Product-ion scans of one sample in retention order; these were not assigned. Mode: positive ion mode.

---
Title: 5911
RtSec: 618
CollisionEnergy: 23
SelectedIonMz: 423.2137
x: [89.0597,157.8321,180.9053,197.0312,202.0657,302.2524,348.0914,383.9893,397.8515,423.2139]
RelativeIntensity: [3,1,1,2,3,2,2,1,2,100]

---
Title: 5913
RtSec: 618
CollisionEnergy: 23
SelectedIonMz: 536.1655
x: [70.0577,83.1125,97.0302,281.0519,299.0620,334.7411,404.7961,415.0356,503.1054]
RelativeIntensity: [23,20,20,37,100,20,23,42,34]

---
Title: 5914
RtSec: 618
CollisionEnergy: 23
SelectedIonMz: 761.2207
x: [184.0733,239.0954,299.0627,300.0623,301.0594,308.2943,355.0700,356.0697,357.0679,377.2547,416.0350,418.0357,431.0882,506.1050]
RelativeIntensity: [100,3,10,4,7,3,5,3,4,3,3,3,6,5]

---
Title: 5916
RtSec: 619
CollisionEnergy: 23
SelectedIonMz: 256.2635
x: [256.1859,256.2633]
RelativeIntensity: [1,100]

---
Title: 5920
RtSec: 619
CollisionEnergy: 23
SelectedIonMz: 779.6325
x: [154.9822,184.0733,347.8044,537.8278,671.0867,779.6317]
RelativeIntensity: [3,100,3,3,3,23]

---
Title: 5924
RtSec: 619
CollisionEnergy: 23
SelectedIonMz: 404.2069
x: [52.0235,75.0268,81.8679,123.9197,125.9515,247.8615]
RelativeIntensity: [85,84,87,98,100,90]

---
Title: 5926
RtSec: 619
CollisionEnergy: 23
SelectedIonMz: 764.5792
x: [85.1016,102.1277,113.0952,184.0733,378.2764,387.2896,395.8791,426.7659,500.3954,594.1652,607.3910,663.4561]
RelativeIntensity: [5,92,5,47,25,100,5,5,5,5,9,25]

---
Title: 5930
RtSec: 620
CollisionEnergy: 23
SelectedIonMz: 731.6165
x: [184.0732,202.0656,205.0286,658.6545,731.6158]
RelativeIntensity: [2,1,1,1,100]

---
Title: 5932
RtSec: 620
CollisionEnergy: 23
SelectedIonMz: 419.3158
x: [71.0853,75.9097,115.0077,146.1606,217.9216,264.2115,363.1730]
RelativeIntensity: [79,58,73,55,67,57,100]

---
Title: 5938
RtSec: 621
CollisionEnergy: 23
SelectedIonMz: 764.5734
x: [102.1278,103.1313,184.0733,387.2896,388.2947,522.0822,664.4590]
RelativeIntensity: [18,2,100,7,6,2,3]

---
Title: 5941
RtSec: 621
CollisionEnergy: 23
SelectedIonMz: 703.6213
x: [151.0742,169.0534,169.9787,184.0134,184.0741,218.8925,325.2736,326.2769,339.2896,340.2926,365.2655,378.2784,379.2812,703.6249]
RelativeIntensity: [1,1,1,1,3,1,7,8,5,6,2,2,2,100]

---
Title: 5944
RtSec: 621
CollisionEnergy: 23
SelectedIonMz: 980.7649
x: [102.1276,115.8382,164.0085,202.0656,236.0546,322.2636,541.8193,681.4822,696.4974,724.5239,725.5295,752.5597,851.4096,951.2825]
RelativeIntensity: [4,3,8,4,3,3,3,24,3,100,4,7,3,3]

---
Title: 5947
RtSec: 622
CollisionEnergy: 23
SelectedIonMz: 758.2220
x: [149.0449,184.0733,221.0848,225.0433,239.0950,264.2692,281.0511,299.0616,341.0167,355.0699,359.0284,415.0369,429.0881,503.1073]
RelativeIntensity: [12,39,13,12,21,12,41,100,17,44,40,47,56,60]

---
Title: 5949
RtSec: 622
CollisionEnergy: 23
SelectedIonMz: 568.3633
x: [62.9144,85.9570,92.0092,108.8967,145.8640,201.1907,201.7959,220.7513,293.8813]
RelativeIntensity: [88,92,100,89,95,97,94,99,95]

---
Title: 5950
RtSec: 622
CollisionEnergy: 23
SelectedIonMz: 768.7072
x: [88.1118,124.1280,184.0733,353.9984,371.6806,394.0759,583.5539,768.7008]
RelativeIntensity: [30,26,35,26,23,28,100,31]

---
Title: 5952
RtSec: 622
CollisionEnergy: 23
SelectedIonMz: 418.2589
x: [110.8833,139.1182,249.0649,363.6515]
RelativeIntensity: [96,100,92,100]

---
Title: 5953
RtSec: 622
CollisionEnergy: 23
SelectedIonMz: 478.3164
x: [72.9115,102.1406,127.0239,244.1685,423.7942,429.2127]
RelativeIntensity: [97,80,89,87,100,92]

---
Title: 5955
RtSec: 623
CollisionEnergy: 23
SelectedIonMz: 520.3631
x: [58.8608,60.9849,62.6833,73.3949,95.2219,134.7627,137.3621,137.8646,181.4861,284.9184]
RelativeIntensity: [86,84,75,81,79,90,76,100,79,80]

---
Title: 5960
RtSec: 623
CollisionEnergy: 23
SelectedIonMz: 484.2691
x: [133.0857,252.7729,264.2424,399.1783,433.0255,471.3485,484.2743]
RelativeIntensity: [16,8,8,19,7,7,100]

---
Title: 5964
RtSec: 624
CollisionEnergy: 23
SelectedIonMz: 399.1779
x: [116.1069,134.1174,381.3555,399.1775]
RelativeIntensity: [1,2,1,100]

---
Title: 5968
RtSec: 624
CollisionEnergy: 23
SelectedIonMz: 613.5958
x: [86.0082,126.8587,130.9337,283.2651,284.2672,311.2947,312.2974,355.0694,356.0706,357.0673,358.0686,499.4631,613.5964]
RelativeIntensity: [13,15,13,17,20,100,100,32,41,55,46,15,53]

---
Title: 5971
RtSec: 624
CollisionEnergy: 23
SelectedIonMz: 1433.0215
x: [247.0894,312.2914,561.4880,575.5023,589.5189,590.5241,603.5375,738.8804,856.4591,916.9023,1184.8081]
RelativeIntensity: [6,7,9,88,100,7,9,7,7,8,8]

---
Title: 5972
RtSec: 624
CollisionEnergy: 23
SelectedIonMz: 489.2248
x: [53.9618,60.0163,67.0346,71.9951,134.8832,236.2555,248.7751,346.8558,377.1876,400.9846,412.2380,420.4004,433.2501,489.2250]
RelativeIntensity: [1,1,1,1,1,1,1,1,2,2,1,1,3,100]

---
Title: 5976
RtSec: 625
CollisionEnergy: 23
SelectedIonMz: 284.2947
x: [284.2946]
RelativeIntensity: [100]

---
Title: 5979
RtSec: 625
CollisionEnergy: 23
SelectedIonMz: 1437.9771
x: [256.9597,274.9693,345.6712,575.5031,576.5070,589.5179,590.5211,835.4468,849.4639,850.4666,863.4796,864.4844,878.5026,949.8444]
RelativeIntensity: [13,100,11,89,57,69,75,13,76,83,61,78,13,11]

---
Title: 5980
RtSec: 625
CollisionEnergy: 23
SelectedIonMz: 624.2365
x: [165.0342,172.1556,220.9538,272.7648,279.0350,320.7945,369.1230,371.9265,516.5975]
RelativeIntensity: [56,55,51,53,68,62,100,59,56]

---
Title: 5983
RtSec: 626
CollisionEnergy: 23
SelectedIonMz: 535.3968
x: [109.1377,144.0193,150.0798,236.8177,281.0511,299.0616,328.0585,369.3001,415.0362,483.3497,535.3963]
RelativeIntensity: [2,2,1,2,2,4,1,2,2,2,100]

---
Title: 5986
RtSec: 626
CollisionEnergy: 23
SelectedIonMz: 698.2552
x: [102.1277,113.8528,221.0844,239.0950,295.1028,369.1221,379.6797,397.3327,399.3048,425.3645,481.4236,509.4567,537.4879,575.3400]
RelativeIntensity: [100,22,38,25,52,50,19,48,20,29,34,73,85,22]

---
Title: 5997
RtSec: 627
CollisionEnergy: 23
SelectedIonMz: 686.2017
x: [73.0466,225.0424,239.0945,299.0609,355.0701,356.0711,357.0685,359.0278,360.0297,361.0260,429.0884,430.0874,431.0863,686.2012]
RelativeIntensity: [9,10,15,9,32,23,26,22,18,17,44,34,100,9]

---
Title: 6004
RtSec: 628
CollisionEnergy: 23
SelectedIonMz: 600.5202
x: [90.2375,96.5544,132.6692,155.4846,263.1476,492.0334,532.6092]
RelativeIntensity: [88,95,100,87,93,95,87]

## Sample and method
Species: Homo sapiens
MS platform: Thermo Orbitrap Exploris 240
Preparation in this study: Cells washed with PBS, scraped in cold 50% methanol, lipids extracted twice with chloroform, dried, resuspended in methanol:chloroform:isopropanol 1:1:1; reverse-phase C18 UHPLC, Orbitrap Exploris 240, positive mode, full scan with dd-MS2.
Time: 72 hours post infection
Material: cultured fibroblast cells
Treatment: HCMV infection (TB40/E-GFP)
Strain: HFF-hTERT fibroblasts
Data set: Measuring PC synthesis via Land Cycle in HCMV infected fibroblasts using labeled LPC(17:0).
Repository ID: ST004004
